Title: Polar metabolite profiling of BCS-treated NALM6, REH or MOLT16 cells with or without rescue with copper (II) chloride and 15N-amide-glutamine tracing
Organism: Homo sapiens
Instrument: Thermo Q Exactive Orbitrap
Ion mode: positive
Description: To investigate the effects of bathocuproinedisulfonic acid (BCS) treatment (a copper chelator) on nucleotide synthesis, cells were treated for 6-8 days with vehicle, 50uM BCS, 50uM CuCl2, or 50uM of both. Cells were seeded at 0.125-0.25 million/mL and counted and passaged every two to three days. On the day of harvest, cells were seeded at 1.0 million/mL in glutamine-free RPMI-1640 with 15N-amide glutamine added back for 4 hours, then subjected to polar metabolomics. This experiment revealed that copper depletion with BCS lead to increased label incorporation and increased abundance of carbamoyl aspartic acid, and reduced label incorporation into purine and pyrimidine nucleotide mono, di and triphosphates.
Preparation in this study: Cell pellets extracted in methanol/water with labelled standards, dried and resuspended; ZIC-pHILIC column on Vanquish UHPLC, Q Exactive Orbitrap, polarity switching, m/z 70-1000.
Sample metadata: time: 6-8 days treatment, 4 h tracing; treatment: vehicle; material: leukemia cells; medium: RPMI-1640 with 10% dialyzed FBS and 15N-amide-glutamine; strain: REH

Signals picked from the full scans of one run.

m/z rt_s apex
87.092 441 9.0e5
128.118 441 9.0e5
100.063 444 1.3e6
229.081 444 1.0e6
378.138 446 3.4e6
163.098 446 1.7e6
247.092 446 9.5e5
85.076 447 2.4e6
140.082 447 2.0e6
101.071 449 1.0e6
136.076 450 2.5e6
182.081 452 6.6e6
137.082 452 8.9e5
263.075 453 1.9e7
192.109 453 8.3e6
245.065 453 6.2e6
145.100 453 2.9e6
174.085 453 2.3e6
165.055 453 1.8e6
285.057 453 1.7e6
99.079 453 1.7e6
81.045 453 1.5e6
100.063 453 1.4e6
130.068 453 1.2e6
99.075 453 9.6e5
189.087 458 2.9e6
171.077 458 1.3e6
191.103 459 9.1e5
122.085 461 2.7e6
103.087 461 1.2e6
101.071 461 1.2e6
102.055 461 1.2e6
126.103 461 1.1e6
83.060 461 1.0e6
145.100 461 8.9e5
124.087 464 1.2e8
99.079 464 1.7e6
125.084 464 1.3e6
179.093 465 1.9e6
196.120 465 9.1e5
162.113 470 6.6e6
146.118 470 3.2e6
278.086 471 8.9e5
74.097 476 1.2e6
230.027 479 4.5e6
85.076 479 1.5e6
229.082 479 1.4e6
274.103 479 1.1e6
250.104 480 2.4e6
99.079 481 1.5e6
166.053 484 5.5e6
149.027 486 9.3e5
99.079 487 1.8e6
100.063 487 1.4e6
166.053 489 6.8e6
102.055 489 1.2e6
172.067 489 9.4e5
203.067 490 5.2e7
120.066 490 3.6e6
225.048 490 1.9e6
155.045 492 2.5e6
139.050 492 1.1e6
247.092 492 9.4e5
185.056 493 2.3e7
98.071 493 1.8e7
167.045 493 1.1e7
137.035 493 1.1e7
187.072 493 1.2e6
121.040 493 1.1e6
354.082 493 9.4e5
204.087 493 8.9e5
149.082 495 9.3e5
124.087 498 9.9e7
120.066 498 1.9e6
192.051 501 3.1e7
178.071 501 5.3e6
323.011 501 5.1e6
217.082 501 4.1e6
319.004 501 2.9e6
250.092 501 2.1e6
236.076 501 1.5e6
293.097 501 1.5e6
294.081 501 1.4e6
202.035 505 5.9e6
125.090 507 5.6e6
257.076 511 2.4e6
190.035 511 1.8e6
304.065 511 1.4e6
219.097 512 6.6e6
230.027 512 5.8e6
212.095 512 5.4e6
116.071 512 5.1e6
232.042 512 3.9e6
174.040 512 3.2e6
148.061 512 2.9e6
74.097 512 2.8e6
208.045 512 2.6e6
118.086 512 2.0e6
194.066 512 1.9e6
104.071 512 1.9e6
166.071 512 1.7e6
150.076 512 1.7e6
214.032 512 1.5e6
209.077 512 1.2e6
162.076 512 1.1e6
147.029 512 1.1e6
191.067 512 1.1e6
171.113 512 1.1e6
164.056 512 1.1e6
225.072 512 1.0e6
83.060 512 1.0e6
263.086 512 9.5e5
238.092 512 9.2e5
713.063 515 2.1e6
715.060 515 1.7e6
711.066 515 1.7e6
717.057 515 9.2e5
709.069 515 9.1e5
201.087 515 9.1e5
98.071 517 1.4e7
125.076 517 2.8e6
120.066 520 3.4e7
125.076 520 1.4e7
102.055 520 6.0e6
74.060 520 2.6e6
107.066 520 1.7e6
78.067 520 1.4e6
185.092 520 8.8e5
233.076 523 5.2e6
225.048 523 1.4e6
215.066 523 1.3e6
412.116 523 1.2e6
132.066 524 8.2e7
133.069 524 4.8e6
86.060 524 2.8e6
98.071 529 7.7e6
441.162 530 1.7e7
132.077 530 8.2e6
125.000 530 2.4e6
90.055 530 1.9e6
259.107 530 1.4e6
258.109 532 4.0e8
280.091 532 3.9e6
676.058 532 2.4e6
184.074 532 2.4e6
94.062 535 2.7e6
156.077 536 7.7e6
130.063 536 2.1e6
247.092 536 1.1e6
165.088 538 1.2e7
226.180 538 1.0e6
148.061 539 2.0e6
118.079 539 1.5e6
124.087 540 1.3e7
355.067 540 1.6e6
339.107 540 1.4e6
248.035 540 1.2e6
170.058 542 2.4e7
131.053 542 2.3e6
345.055 542 1.1e6
348.069 542 9.7e5
118.086 543 2.9e6
146.093 543 2.5e6
104.107 546 4.8e6
116.071 546 2.4e6
171.149 546 2.3e6
122.097 546 9.1e5
148.074 548 3.9e8
126.022 548 3.3e7
664.115 548 1.8e7
147.077 548 8.6e6
128.018 548 1.6e6
130.045 548 1.6e6
123.055 548 1.2e6
110.027 548 1.1e6
84.044 549 1.7e7
124.087 551 9.1e7
148.074 554 4.9e8
130.050 554 4.2e8
131.047 554 1.1e8
126.022 554 3.3e7
131.053 554 2.4e7
84.044 554 2.2e7
147.077 554 1.1e7
249.108 554 1.9e6
251.036 554 1.2e6
201.051 554 9.7e5
171.077 555 1.2e7
219.061 555 1.2e6
102.068 556 6.7e6
148.122 556 1.5e6
130.090 556 1.3e6
87.055 559 5.1e6
233.076 559 5.0e6
268.102 559 9.9e5
141.019 561 2.3e6
278.086 561 1.1e6
124.087 561 9.1e5
177.040 562 1.2e7
116.034 562 3.5e6
194.066 562 2.3e6
134.058 562 1.3e6
133.061 564 9.5e7
104.071 564 4.8e6
90.055 564 2.3e6
493.111 564 1.9e6
204.044 564 9.8e5
74.024 564 9.6e5
365.104 564 8.8e5
263.086 565 3.9e7
361.056 565 1.2e7
174.040 565 3.9e6
245.076 565 3.7e6
360.060 565 2.6e6
199.022 565 2.3e6
129.018 565 2.0e6
210.061 565 1.9e6
293.097 565 1.2e6
276.998 565 1.0e6
88.039 565 9.4e5
322.075 565 9.3e5
136.061 565 9.1e5
333.085 567 6.3e7
224.076 567 1.1e7
383.038 567 8.7e6
191.067 567 5.8e6
192.051 567 5.7e6
294.081 567 5.4e6
106.050 567 4.6e6
378.082 567 4.4e6
336.089 567 3.6e6
347.071 567 3.2e6
382.041 567 2.3e6
257.076 567 2.3e6
232.042 567 2.2e6
166.071 567 1.8e6
276.070 567 1.6e6
329.060 567 1.4e6
537.043 567 1.3e6
377.086 567 1.1e6
190.071 567 1.1e6
399.011 567 1.1e6
178.071 567 9.6e5
104.071 568 5.6e6
250.092 568 2.8e6
203.067 568 1.3e6
144.066 568 9.7e5
375.039 568 9.7e5
420.331 569 2.0e6
394.077 569 1.3e6
171.138 569 1.3e6
508.110 571 2.2e6
355.067 571 1.6e6
124.087 572 6.1e7
84.044 575 2.0e7
102.055 575 1.6e7
131.053 575 8.3e6
171.077 575 4.3e6
149.058 575 4.2e6
136.064 575 1.1e6
252.107 575 1.0e6
148.061 577 3.8e8
154.074 577 4.8e6
206.055 577 4.1e6
144.066 577 3.6e6
163.080 577 1.9e6
131.034 577 1.5e6
180.087 578 1.1e7
216.063 578 2.8e6
76.039 578 9.5e5
184.074 580 5.2e8
185.071 580 1.5e6
98.984 580 9.9e5
162.076 581 3.2e7
367.138 581 2.2e7
125.000 581 3.7e6
262.050 583 9.4e6
184.008 583 1.3e6
184.085 583 1.3e6
399.143 584 6.2e6
688.130 588 4.6e6
220.082 588 2.4e6
263.087 590 5.3e6
134.045 591 6.6e6
139.055 591 1.4e6
527.052 593 3.2e6
505.070 594 1.4e8
148.073 594 2.1e7
508.072 596 9.1e6
98.984 596 2.7e6
173.021 597 1.1e7
306.074 597 2.8e6
419.081 597 1.4e6
477.080 600 7.2e6
321.091 600 2.4e6
261.071 600 9.4e5
195.003 601 1.1e6
166.071 603 1.3e8
250.092 604 8.5e6
302.086 607 2.7e6
428.035 607 2.6e6
245.113 607 2.3e6
166.063 607 1.6e6
148.073 610 8.0e6
166.071 612 2.7e8
120.066 612 5.5e6
608.089 612 2.1e6
320.107 612 1.6e6
167.068 612 9.5e5
609.086 613 4.2e6
610.079 613 3.2e6
205.084 613 1.9e6
239.066 613 1.3e6
310.112 613 9.9e5
138.055 613 9.5e5
459.070 615 1.9e6
204.087 615 1.9e6
187.073 615 9.5e5
139.052 615 9.2e5
148.073 616 1.9e7
84.044 616 5.0e6
133.061 616 2.0e6
230.066 616 1.6e6
257.076 616 1.3e6
150.065 616 9.0e5
293.097 619 6.5e6
278.086 619 1.6e6
428.083 619 1.6e6
322.075 619 1.3e6
131.034 619 1.3e6
446.093 619 1.0e6
192.051 620 2.1e7
231.097 620 2.2e6
275.087 620 1.5e6
210.061 622 2.6e7
233.026 622 1.2e7
174.040 622 5.4e6
228.071 622 2.6e6
156.029 622 1.2e6
157.013 622 1.2e6
329.060 622 1.1e6
128.034 622 1.0e6
266.086 622 8.9e5
191.067 623 5.9e6
208.045 623 2.5e6
332.060 623 1.5e6
402.086 623 1.3e6
368.081 623 1.3e6
276.070 623 1.0e6
146.045 623 9.7e5
350.071 625 4.0e6
164.056 625 1.5e6
213.048 625 1.1e6
291.081 626 1.5e6
206.066 626 1.1e6
390.063 628 1.3e6
204.050 629 9.6e6
226.056 629 2.9e6
168.029 629 1.3e6
296.096 629 9.8e5
337.087 631 1.1e6
231.011 632 1.3e7
244.045 632 1.1e6
288.070 632 9.8e5
314.107 633 2.1e6
74.097 633 1.4e6
223.075 644 3.5e6
347.071 651 1.8e6
369.053 651 1.0e6
489.085 653 1.3e6
130.050 656 2.6e7
148.061 656 2.6e7
165.088 656 1.3e7
148.074 656 1.1e7
505.071 656 3.7e6
131.047 656 3.2e6
321.092 656 3.1e6
257.076 656 2.8e6
231.097 656 2.4e6
258.109 656 2.2e6
164.103 656 1.9e6
366.065 656 1.9e6
84.045 656 1.9e6
293.097 656 1.7e6
275.087 656 1.7e6
276.070 656 1.6e6
322.076 656 1.6e6
232.081 656 1.5e6
249.108 656 1.4e6
384.076 656 1.3e6
185.092 656 1.3e6
263.087 656 1.3e6
364.098 656 1.1e6
171.077 656 1.0e6
303.081 656 9.6e5
319.076 656 9.3e5
203.067 656 9.2e5
391.097 659 2.9e6
261.071 660 9.8e5
340.086 662 3.4e6
